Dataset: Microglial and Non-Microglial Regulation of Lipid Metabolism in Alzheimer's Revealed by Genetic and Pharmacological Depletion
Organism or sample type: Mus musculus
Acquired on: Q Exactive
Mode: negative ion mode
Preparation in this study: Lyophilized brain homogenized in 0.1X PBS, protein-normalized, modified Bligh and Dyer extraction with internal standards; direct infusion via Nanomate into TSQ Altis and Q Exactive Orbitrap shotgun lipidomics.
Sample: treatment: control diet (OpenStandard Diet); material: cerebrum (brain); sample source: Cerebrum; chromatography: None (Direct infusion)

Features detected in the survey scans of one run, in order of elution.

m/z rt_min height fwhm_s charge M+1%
695.907 3.83 2.0e4 4 - -
651.947 3.83 1.7e4 5 - -
717.940 3.84 5.4e4 8 - -
678.906 3.84 3.2e4 9 - -
983.811 3.84 3.0e4 9 - -
742.443 3.84 2.9e4 4 - -
761.899 3.84 2.7e4 10 - -
888.848 3.84 2.5e4 10 - -
906.925 3.84 2.2e4 7 - -
994.882 3.84 2.2e4 3 - -
575.466 3.84 2.1e4 8 - -
627.451 3.85 3.4e4 10 - -
808.929 3.85 1.4e5 9 1 72
771.392 3.85 1.4e5 9 1 55
908.922 3.85 1.3e5 9 - -
632.328 3.85 1.3e5 9 1 30
688.390 3.85 1.2e5 12 - -
767.540 3.85 9.6e4 13 - -
743.440 3.85 9.3e4 7 - -
703.403 3.85 9.3e4 11 - -
708.935 3.85 9.2e4 5 - -
776.435 3.85 8.8e4 8 - -
660.447 3.85 8.7e4 9 - -
793.436 3.85 8.7e4 5 - -
943.538 3.85 7.1e4 11 - -
587.319 3.85 6.7e4 10 - -
841.925 3.85 6.7e4 8 - -
759.464 3.85 6.3e4 8 - -
718.464 3.85 6.2e4 7 - -
917.487 3.85 6.0e4 4 1 52
658.938 3.85 5.7e4 5 - -
721.335 3.85 5.4e4 10 1 55
909.424 3.85 5.4e4 4 - -
782.432 3.85 5.3e4 4 - -
581.513 3.85 5.0e4 10 - -
859.427 3.85 4.7e4 9 - -
577.454 3.85 4.5e4 6 - -
792.543 3.85 4.3e4 4 - -
686.856 3.85 4.3e4 6 - -
959.422 3.85 4.3e4 5 - -
974.915 3.85 4.3e4 4 - -
732.479 3.85 4.2e4 6 - -
874.928 3.85 4.1e4 9 - -
893.932 3.85 3.9e4 10 - -
810.437 3.85 3.9e4 6 - -
990.923 3.85 3.8e4 9 - -
656.942 3.85 3.6e4 6 - -
812.443 3.85 3.6e4 8 - -
692.446 3.85 3.5e4 5 - -
857.931 3.85 3.5e4 5 - -
749.530 3.85 3.4e4 8 - -
780.948 3.85 3.4e4 6 - -
817.933 3.85 3.3e4 10 - -
976.928 3.85 3.3e4 7 - -
584.416 3.85 3.2e4 4 - -
778.900 3.85 3.1e4 6 - -
719.398 3.85 3.0e4 4 - -
559.456 3.85 2.9e4 5 - -
552.271 3.85 2.9e4 6 - -
734.940 3.85 2.9e4 6 - -
585.452 3.85 2.9e4 10 - -
833.928 3.85 2.8e4 8 - -
617.330 3.85 2.7e4 9 - -
883.924 3.85 2.7e4 6 - -
693.944 3.85 2.7e4 8 - -
944.884 3.85 2.6e4 4 - -
711.902 3.85 2.4e4 5 - -
734.417 3.85 2.3e4 5 - -
943.426 3.85 2.3e4 3 - -
811.896 3.85 2.2e4 10 - -
983.917 3.85 2.2e4 8 - -
621.287 3.85 2.2e4 5 - -
804.953 3.85 2.1e4 8 - -
826.432 3.86 6.4e4 7 - -
575.955 3.86 5.2e4 5 - -
728.903 3.86 3.6e4 6 - -
783.931 3.86 2.9e4 8 - -
585.311 3.86 2.5e4 6 - -
973.835 3.86 2.0e4 4 - -
603.249 3.86 1.6e4 3 - -
727.545 3.89 3.1e4 8 - -
861.892 3.89 2.9e4 9 - -
575.316 3.89 2.6e4 9 - -
741.382 3.90 9.8e4 8 - -
750.542 3.90 7.8e4 8 - -
975.919 3.90 7.3e4 4 - -
801.403 3.90 5.6e4 9 - -
737.994 3.90 5.5e4 5 - -
774.935 3.90 4.8e4 4 - -
876.428 3.90 4.8e4 9 - -
824.935 3.90 4.4e4 9 - -
926.425 3.90 4.0e4 8 - -
827.942 3.90 3.7e4 10 - -
599.319 3.90 3.1e4 2 - -
564.534 3.90 2.9e4 6 - -
828.896 3.90 2.9e4 6 - -
974.552 3.90 2.6e4 8 - -
907.924 3.90 2.3e4 6 - -
608.941 3.90 2.2e4 3 - -
569.308 3.90 2.0e4 7 - -
917.852 3.90 1.8e4 4 - -
599.362 3.90 1.6e4 4 - -
735.476 3.91 4.7e4 5 - -
747.478 3.91 3.4e4 8 - -
723.476 3.91 3.2e4 7 - -
571.288 3.91 1.9e4 5 - -
809.572 3.91 1.6e4 4 - -
749.493 3.92 5.7e4 4 - -
795.515 3.92 2.2e4 5 - -
838.539 3.92 2.0e4 5 - -
711.435 3.92 1.9e4 5 - -
957.921 3.92 1.9e4 4 - -
961.885 3.92 1.5e4 8 - -
801.545 3.92 1.5e4 6 - -
890.636 3.92 1.3e5 4 - -
726.541 3.92 5.9e4 14 - -
751.545 3.92 3.6e4 8 - -
777.561 3.92 2.3e4 3 - -
787.566 3.92 2.3e4 4 - -
785.488 3.92 2.0e4 4 - -
730.546 3.92 2.0e4 5 - -
600.510 3.92 1.9e4 4 - -
943.802 3.92 1.7e4 2 - -
819.515 3.92 1.5e4 5 - -
